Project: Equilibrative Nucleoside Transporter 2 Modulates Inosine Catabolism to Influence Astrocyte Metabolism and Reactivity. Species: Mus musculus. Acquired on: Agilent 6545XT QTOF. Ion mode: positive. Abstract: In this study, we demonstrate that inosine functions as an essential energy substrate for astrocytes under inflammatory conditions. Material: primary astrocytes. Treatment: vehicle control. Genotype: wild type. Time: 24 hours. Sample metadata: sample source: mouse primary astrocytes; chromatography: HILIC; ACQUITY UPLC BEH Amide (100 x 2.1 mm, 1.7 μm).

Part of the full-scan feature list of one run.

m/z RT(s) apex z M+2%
130.159 181 5.7e2 - -
361.189 181 4.7e2 - -
75.091 181 4.5e2 - -
106.086 181 4.3e2 - -
113.060 181 3.1e2 - -
150.000 181 3.1e2 - -
273.016 182 8.6e2 - -
670.040 182 4.9e2 - -
795.056 182 7.4e2 - -
413.997 183 9.3e2 - -
539.018 183 4.5e2 - -
585.552 183 3.9e2 - -
376.050 183 1.1e3 - -
648.059 183 8.0e2 - -
751.092 183 6.1e2 - -
503.061 183 4.5e2 - -
876.106 183 4.4e2 - -
1023.100 184 5.0e2 - -
102.091 184 7.2e2 - -
811.025 184 2.5e2 - -
288.983 185 9.0e2 - -
186.087 185 5.4e2 - -
185.959 186 9.0e2 - -
316.981 186 7.7e2 - -
310.965 186 4.5e2 - -
124.086 186 2.8e2 - -
248.149 186 1.0e3 - -
123.055 186 8.2e2 - -
386.275 186 3.1e2 - -
131.117 187 8.5e2 - -
129.102 187 7.5e2 - -
112.076 187 7.0e2 - -
245.971 187 4.3e2 - -
83.060 188 1.2e3 - -
79.042 188 4.4e2 - -
93.057 188 7.3e2 - -
82.065 188 6.0e2 - -
80.050 188 3.7e2 - -
241.201 188 3.6e2 - -
328.222 188 2.8e2 - -
124.025 189 1.3e3 - -
90.091 189 9.0e2 - -
202.179 189 6.0e2 - -
75.091 189 5.0e2 - -
77.038 189 4.7e2 - -
78.034 189 4.3e2 - -
113.060 189 4.0e2 - -
125.025 189 3.7e2 - -
111.044 189 2.7e2 - -
158.996 189 9.3e2 - -
110.096 189 7.8e2 - -
143.018 189 5.4e2 - -
202.154 189 5.1e2 - -
85.084 190 1.2e3 - -
100.076 190 5.6e2 - -
143.154 190 3.3e2 - -
81.070 190 5.2e2 - -
140.002 190 5.1e2 - -
99.971 190 3.9e2 - -
196.168 190 3.7e2 - -
198.086 190 3.6e2 - -
156.077 190 3.5e2 - -
102.969 190 2.9e2 - -
160.033 190 2.7e2 - -
125.071 191 4.6e2 - -
159.168 191 8.2e2 - -
99.978 191 3.7e2 - -
90.935 191 3.4e2 - -
148.097 191 3.4e2 - -
211.069 192 1.3e3 - -
103.086 192 8.1e2 - -
229.154 192 4.7e2 - -
180.978 192 3.6e2 - -
97.065 192 9.5e2 - -
109.076 192 8.1e2 - -
98.060 192 7.8e2 - -
113.115 192 7.6e2 - -
110.071 192 7.6e2 - -
114.066 192 6.1e2 - -
121.102 192 5.1e2 - -
136.062 192 3.4e2 - -
113.071 193 1.2e3 - -
335.105 193 1.1e3 - -
262.981 193 7.7e2 - -
261.174 193 3.4e2 - -
149.023 193 3.4e2 - -
187.108 193 8.6e2 - -
147.077 193 4.3e2 - -
122.081 194 1.3e3 - -
236.148 194 5.6e2 - -
223.977 194 4.8e2 - -
96.080 194 4.7e2 - -
128.126 194 4.4e2 - -
128.070 194 4.0e2 - -
359.123 194 3.6e2 - -
122.096 194 3.2e2 - -
241.154 194 1.1e3 - -
194.116 194 9.5e2 - -
105.954 194 6.2e2 - -
95.086 194 5.1e2 - -
101.008 194 4.9e2 - -
85.910 194 4.3e2 - -
421.328 194 3.6e2 - -
153.138 194 3.2e2 - -
109.101 194 2.9e2 - -
115.123 195 1.3e3 - -
222.112 195 5.9e2 - -
201.101 195 4.9e2 - -
127.074 195 3.5e2 - -
167.107 195 4.9e2 - -
152.070 195 4.5e2 - -
268.090 196 9.8e2 - -
246.107 196 9.6e2 - -
123.081 196 9.4e2 - -
157.169 196 6.2e2 - -
139.050 196 5.3e2 - -
99.044 196 5.3e2 - -
153.091 196 3.3e2 - -
229.082 196 3.1e2 - -
214.154 196 7.2e2 - -
100.040 196 6.6e2 - -
93.070 196 5.2e2 - -
142.142 196 4.5e2 - -
101.060 196 4.2e2 - -
115.076 196 3.9e2 - -
99.099 196 2.9e2 - -
198.196 197 1.2e3 - -
169.096 197 5.0e2 - -
124.086 197 4.2e2 - -
162.899 197 3.5e2 - -
316.784 199 1.0e3 - -
428.794 199 1.3e3 - -
528.769 199 8.5e2 - -
512.737 199 7.6e2 - -
414.761 199 7.1e2 - -
430.792 199 5.9e2 - -
180.872 200 1.1e3 - -
624.747 200 1.1e3 - -
316.919 200 8.1e2 - -
610.714 200 7.9e2 - -
626.746 200 6.8e2 - -
722.723 200 6.5e2 - -
572.777 200 6.1e2 - -
218.942 200 5.1e2 - -
804.668 200 1.3e3 1 104
584.812 200 1.2e3 - -
706.692 200 1.1e3 1 91
904.641 200 1.1e3 - -
902.646 200 6.4e2 1 -
292.881 200 6.0e2 - -
756.678 200 5.9e2 - -
953.628 200 4.8e2 - -
854.654 200 4.6e2 - -
724.722 200 4.2e2 - -
194.904 200 3.5e2 - -
1100.595 201 1.1e3 - -
670.752 201 1.0e3 - -
768.727 201 9.7e2 - -
785.700 201 8.2e2 1 -
586.810 201 7.3e2 - -
1098.598 201 7.2e2 1 -
1002.618 201 6.7e2 - -
488.833 201 6.5e2 - -
736.712 201 5.2e2 1 -
883.677 201 5.1e2 1 -
237.918 201 4.7e2 - -
952.632 201 4.7e2 - -
834.689 201 4.6e2 - -
1000.623 201 4.4e2 1 -
835.687 201 4.1e2 - -
1198.570 201 3.8e2 - -
388.859 201 3.6e2 - -
610.849 201 3.3e2 - -
735.712 201 3.0e2 - -
964.680 201 1.1e3 - -
1062.656 201 7.0e2 - -
932.665 201 6.3e2 1 -
912.698 201 6.2e2 1 -
931.667 201 3.6e2 - -
833.690 201 3.2e2 - -
335.895 202 9.2e2 - -
982.651 202 5.2e2 - -
981.653 202 4.8e2 - -
140.937 202 4.5e2 - -
1010.675 202 4.3e2 1 -
1129.617 202 2.7e2 - -
814.720 202 5.1e2 - -
1031.642 202 2.7e2 - -
823.778 203 1.1e3 - -
866.706 203 6.4e2 - -
1108.653 203 3.0e2 1 -
1354.587 203 2.9e2 - -
1256.614 203 6.4e2 - -
1254.617 203 4.8e2 - -
434.867 204 4.0e2 - -
1452.567 204 2.6e2 - -
924.749 204 1.0e3 - -
728.796 204 9.9e2 - -
531.848 205 1.3e3 - -
238.913 205 8.8e2 - -
632.818 205 3.8e2 - -
1187.658 205 2.5e2 - -
1218.678 205 3.4e2 - -
1138.671 206 3.3e2 - -
826.772 206 1.0e3 - -
631.823 206 3.5e2 - -
1022.725 207 8.0e2 - -
923.752 207 6.1e2 - -
1120.702 207 5.2e2 - -
1116.705 207 1.3e3 - -
825.776 208 6.9e2 - -
1119.704 208 4.5e2 - -
1214.682 209 6.4e2 - -
1117.706 211 6.0e2 - -
1021.729 211 5.5e2 - -
1217.680 211 3.5e2 - -
1314.656 212 3.0e2 - -
1216.680 213 8.7e2 - -
1166.692 216 4.4e2 - -
1215.681 216 4.3e2 - -
1412.632 217 3.6e2 - -
1167.691 221 3.7e2 - -
906.777 224 8.5e2 - -
1004.753 224 6.2e2 - -
904.778 225 1.2e3 - -
1002.755 225 8.5e2 - -
1102.729 225 3.6e2 - -
710.824 226 9.3e2 - -
416.894 226 9.8e2 - -
888.804 226 8.0e2 - -
792.826 226 7.3e2 - -
498.897 227 1.3e3 - -
596.874 227 1.2e3 - -
160.900 227 1.0e3 - -
1038.968 228 9.6e2 - -
1120.972 228 8.4e2 - -
981.993 229 4.1e2 - -
1089.024 230 1.3e3 - -
933.007 230 4.1e2 - -
974.007 230 3.9e2 - -
966.020 230 3.8e2 - -
1253.028 230 3.0e2 - -
1171.026 230 1.1e3 - -
1187.000 230 7.5e2 - -
892.006 230 3.6e2 - -
1015.006 230 3.4e2 - -
948.980 231 1.1e3 - -
1104.997 231 1.1e3 1 -
866.977 231 9.6e2 - -
1030.981 231 4.9e2 - -
1112.985 231 3.9e2 - -
972.939 231 9.1e2 - -
980.926 231 8.2e2 - -
1046.957 231 4.5e2 - -
816.922 232 1.1e3 - -
890.937 232 9.4e2 - -
898.925 232 9.1e2 - -
914.898 232 7.5e2 - -
906.912 232 7.5e2 - -
374.961 232 5.7e2 - -
750.893 232 1.1e3 - -
742.906 232 1.0e3 - -
220.941 232 9.5e2 - -
390.935 232 9.3e2 - -
824.909 232 8.2e2 - -
758.880 232 7.7e2 - -
832.896 232 7.2e2 - -
922.884 232 5.9e2 - -
840.883 232 5.7e2 - -
938.860 232 5.4e2 - -
242.960 232 5.3e2 - -
856.858 232 4.3e2 - -
204.967 232 4.2e2 - -
578.901 233 1.1e3 - -
398.922 233 1.1e3 - -
146.926 233 1.1e3 - -
660.904 233 9.8e2 - -
668.891 233 9.6e2 - -
676.877 233 8.7e2 - -
766.867 233 8.2e2 - -
594.875 233 8.1e2 - -
692.851 233 6.4e2 - -
406.908 233 6.4e2 - -
774.855 233 6.2e2 - -
430.927 233 4.9e2 - -
864.843 233 4.4e2 - -
782.841 233 4.1e2 - -
512.930 233 3.8e2 - -
586.888 233 1.2e3 - -
504.885 233 1.0e3 - -
512.873 233 9.5e2 - -
496.899 233 9.4e2 - -
602.863 233 6.8e2 - -
318.917 233 6.6e2 - -
684.863 233 6.5e2 - -
528.903 233 6.1e2 - -
610.849 233 5.2e2 - -
708.826 233 4.5e2 - -
790.827 233 4.4e2 - -
626.823 233 4.1e2 - -
700.839 233 3.8e2 - -
258.935 233 3.3e2 - -
332.894 234 1.1e3 - -
414.896 234 8.6e2 - -
528.846 234 8.0e2 - -
430.870 234 7.0e2 - -
446.844 234 6.3e2 - -
544.876 234 4.9e2 - -
266.922 234 4.7e2 - -
84.964 234 4.7e2 - -
446.901 234 4.6e2 - -
618.834 234 4.1e2 - -
348.867 234 1.1e3 - -
462.875 234 5.2e2 - -
422.883 234 4.7e2 - -
520.859 234 4.7e2 - -
388.860 234 3.7e2 - -
274.909 234 3.5e2 - -
470.862 234 3.1e2 - -
560.851 234 3.0e2 - -
340.880 235 1.3e3 - -
296.065 235 1.2e3 - -
96.928 235 6.5e2 - -
282.895 235 6.3e2 - -
544.820 235 5.5e2 - -
486.836 235 4.0e2 - -
356.853 235 3.6e2 - -
342.878 235 3.1e2 - -
478.848 235 3.0e2 - -
462.817 235 5.2e2 - -
375.097 235 4.8e2 - -
298.870 235 3.8e2 - -
502.810 235 3.1e2 - -
422.104 236 5.2e2 - -
420.807 236 4.0e2 - -
364.841 236 1.0e3 - -
222.987 236 7.6e2 - -
380.816 236 7.3e2 - -
250.891 236 4.6e2 - -
486.778 236 3.6e2 - -
290.882 236 3.5e2 - -
207.014 237 5.9e2 - -
404.833 237 4.9e2 - -
227.186 237 4.8e2 - -
470.804 237 2.4e2 - -
266.864 237 1.1e3 - -
388.802 237 6.7e2 - -
191.040 237 5.2e2 - -
372.828 237 3.9e2 - -
322.830 238 9.1e2 - -
306.857 238 6.9e2 - -
428.793 238 2.8e2 - -
338.805 239 1.0e3 - -
340.803 239 3.3e2 - -
282.838 239 1.2e3 - -
404.776 239 8.4e2 - -
444.768 239 4.8e2 - -
526.713 240 3.2e2 - -
406.774 240 2.9e2 - -
460.742 241 5.0e2 - -
244.968 241 4.5e2 - -
420.749 242 8.3e2 - -
96.928 243 4.5e2 - -
422.749 243 3.4e2 - -
300.811 243 2.8e2 - -
542.687 243 2.8e2 - -
385.127 243 1.0e3 - -
136.062 243 5.4e2 - -
98.975 244 6.9e2 - -
86.060 244 7.1e2 - -
96.080 244 3.9e2 - -
101.060 245 8.9e2 - -
476.716 245 3.1e2 - -
55.054 246 3.9e2 - -
198.973 247 2.5e2 - -
161.137 247 7.6e2 - -
71.073 248 3.8e2 - -
283.110 248 8.9e2 - -
252.904 248 6.1e2 - -
214.948 249 1.0e3 - -
794.294 249 7.5e2 - -
240.099 249 5.8e2 - -
322.061 249 1.1e3 - -
199.036 249 9.6e2 - -
361.086 249 8.7e2 - -
384.064 249 8.4e2 - -
523.197 249 7.5e2 - -
80.974 249 5.3e2 - -
306.088 249 3.8e2 - -
268.878 249 3.6e2 - -
403.133 249 3.3e2 - -
321.065 249 3.3e2 - -
399.042 250 6.8e2 - -
386.119 250 6.5e2 - -
426.111 250 5.3e2 - -
441.089 250 4.6e2 - -
336.086 251 4.1e2 - -
375.097 251 3.5e2 - -
228.927 252 6.0e2 - -
102.091 252 4.6e2 - -
